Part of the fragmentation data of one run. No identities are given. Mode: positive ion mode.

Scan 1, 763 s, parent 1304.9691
strong (>30%): 701.9630 703.9617
medium (5-30%): 622.0271 683.9519 685.9409 702.9648 704.9600 1304.9658
weak (<5%): 210.9622 287.0814 336.9385 345.9243 554.1564 711.9598 739.9578 801.0445 884.0451 919.7012 1004.9333 1064.0680 1090.9779 1134.6687

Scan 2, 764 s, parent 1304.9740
strong (>30%): 701.9628 703.9638 1304.9752
medium (5-30%): 622.0321 683.9478 684.9482 685.9365 702.9628 704.9648 705.9709 711.9443 713.9483 724.9792 1009.0436
weak (<5%): 326.9802 435.0616 729.7004 899.2672 933.6335 935.1119 1126.7717 1206.9153

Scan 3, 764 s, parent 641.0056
strong (>30%): 602.0271
medium (5-30%): 264.9275 273.0230 299.9865 329.6502 331.0120 387.9893 402.9572 484.8036 490.1947 491.4705 510.6751 518.0095 532.9326 539.9921 549.2675 552.3145 555.4124 574.7538 582.0228 622.0342 637.9645

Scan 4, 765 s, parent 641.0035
strong (>30%): 602.0325 622.0292
medium (5-30%): 250.9589 285.0058 296.0908 407.7483 441.9782 445.1449 474.7996 491.7670 498.1530 507.0922 509.5742 540.0122 541.5334 562.0139 603.0305 641.0052

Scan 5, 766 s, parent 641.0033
strong (>30%): 602.0196 622.0248
medium (5-30%): 154.9742 234.8857 236.9189 242.9007 250.9387 281.9543 282.8787 306.9233 336.9688 351.1441 374.0593 395.9593 489.8770 490.7629 498.2031 537.4104 540.0073 603.0507 604.0320 637.9634

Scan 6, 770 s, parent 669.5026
strong (>30%): 622.0285
medium (5-30%): 540.0052 602.0201 623.0306
weak (<5%): 477.9882

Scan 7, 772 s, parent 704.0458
strong (>30%): 644.0160
medium (5-30%): 109.0950 209.1284 244.8670 246.8718 269.9293 326.7762 419.7213 436.9405 461.8453 505.8758 521.0037 540.0037 574.2427 582.0489 602.0222 617.9786 622.0266 645.0214 646.0145 685.9698 692.1486

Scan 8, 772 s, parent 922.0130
strong (>30%): 622.0313 922.0120
medium (5-30%): 292.9499 296.8734 349.0415 473.3296 544.8516 547.6709 578.8598 611.8008 612.6600 644.0046 652.8716 661.9382 663.3500 705.9895 728.0133 854.4454
weak (<5%): 188.0476 228.0505 251.9030 366.7914

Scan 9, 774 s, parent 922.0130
strong (>30%): 622.0329 922.0121
medium (5-30%): 160.9629 167.0310 239.9191 286.8780 301.1546 385.9469 392.8174 406.8163 434.7199 525.6450 554.8475 583.4229 602.0160 623.0391 729.9293 733.8768 776.8082 789.9975 811.0820 812.1752

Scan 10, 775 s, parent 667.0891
strong (>30%): 622.0290
medium (5-30%): 540.0052 623.0374
weak (<5%): 477.9832 558.0206

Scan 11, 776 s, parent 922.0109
strong (>30%): 922.0099
medium (5-30%): 178.9788 259.0728 280.8952 301.1379 305.2396 425.9116 622.0234 693.9598 819.9694 831.1465 877.0698
weak (<5%): 234.9034 248.8975 747.9615

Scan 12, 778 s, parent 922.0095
strong (>30%): 622.0309 922.0082
medium (5-30%): 178.9749 226.9490 249.9316 270.8690 285.9275 296.9713 319.0322 355.8230 554.3725 592.6756 743.2262

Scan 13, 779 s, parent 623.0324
strong (>30%): 477.9901 540.0063 558.0154 623.0320
medium (5-30%): 289.9432 331.9541 351.9599 393.9704 413.9780 415.9719 455.9876 475.9934 541.0099
weak (<5%): 287.9470 291.9397 353.9560 373.9649 395.9666 457.9842 478.9842 559.0160

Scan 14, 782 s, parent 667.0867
strong (>30%): 622.0284
medium (5-30%): 540.0062 623.0289
weak (<5%): 393.9702 477.9908 541.0000 602.0153 624.0328

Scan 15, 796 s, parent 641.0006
strong (>30%): 602.0251
medium (5-30%): 335.2260 335.9299 342.1920 383.8250 412.2856 452.9599 455.9812 499.1722 518.0002 582.0084 603.0146

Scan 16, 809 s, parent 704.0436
strong (>30%): 644.0129
medium (5-30%): 103.0095 201.0500 303.0476 540.0290 582.0142 602.0200 622.0220 645.0056
weak (<5%): 244.1672 368.1138 420.8308 501.9843 610.0344

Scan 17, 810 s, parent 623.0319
strong (>30%): 477.9894 540.0063 558.0181 623.0316
medium (5-30%): 289.9433 331.9538 351.9584 393.9707 413.9762 415.9726 455.9870 457.9836 475.9941 541.0089
weak (<5%): 269.9360 287.9469 290.9268 291.9387 329.9572 353.9561 395.9677 478.9925

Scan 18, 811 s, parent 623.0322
strong (>30%): 477.9893 540.0059 558.0158 623.0313
medium (5-30%): 289.9436 331.9527 351.9597 353.9572 393.9699 413.9767 415.9723 455.9875 457.9817 475.9926 541.0086
weak (<5%): 269.9356 290.9265 329.9597 333.9504 373.9633 395.9652 478.9864

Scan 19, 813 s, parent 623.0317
strong (>30%): 477.9893 540.0065 558.0154 623.0325
medium (5-30%): 289.9423 331.9544 351.9591 353.9557 393.9715 413.9769 415.9735 455.9881 457.9832 475.9930 541.0078
weak (<5%): 287.9467 290.9273 291.9380 333.9510 373.9643 478.9895 559.0200

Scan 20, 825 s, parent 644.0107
strong (>30%): 644.0161
medium (5-30%): 181.9190 209.9856 286.9723 336.0826 356.9769 388.8460 440.9645 454.0219 460.7471 524.0046 528.8018 537.9979 540.0084 541.9955 582.0151 602.0362

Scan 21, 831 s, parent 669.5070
strong (>30%): 622.0276
medium (5-30%): 477.9940 540.0073 602.0220 623.0242
weak (<5%): 243.9539 269.9358 337.0362 341.0055 360.9590 371.1079 404.1102 411.9825 524.5062 566.7082 581.9123 624.0327

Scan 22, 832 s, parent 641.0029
strong (>30%): 602.0214
medium (5-30%): 268.9779 272.0171 447.0049 455.0483 456.9125 504.9622 518.0167 519.0056 524.8635 532.6975 582.0201 583.0295 603.0191

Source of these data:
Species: Atta texana
Mass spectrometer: maXis
Method: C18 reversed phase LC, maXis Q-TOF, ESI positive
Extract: dichloromethane-methanol (2:1)
Material: fungus garden
Setting: fungus garden layer C
Dataset: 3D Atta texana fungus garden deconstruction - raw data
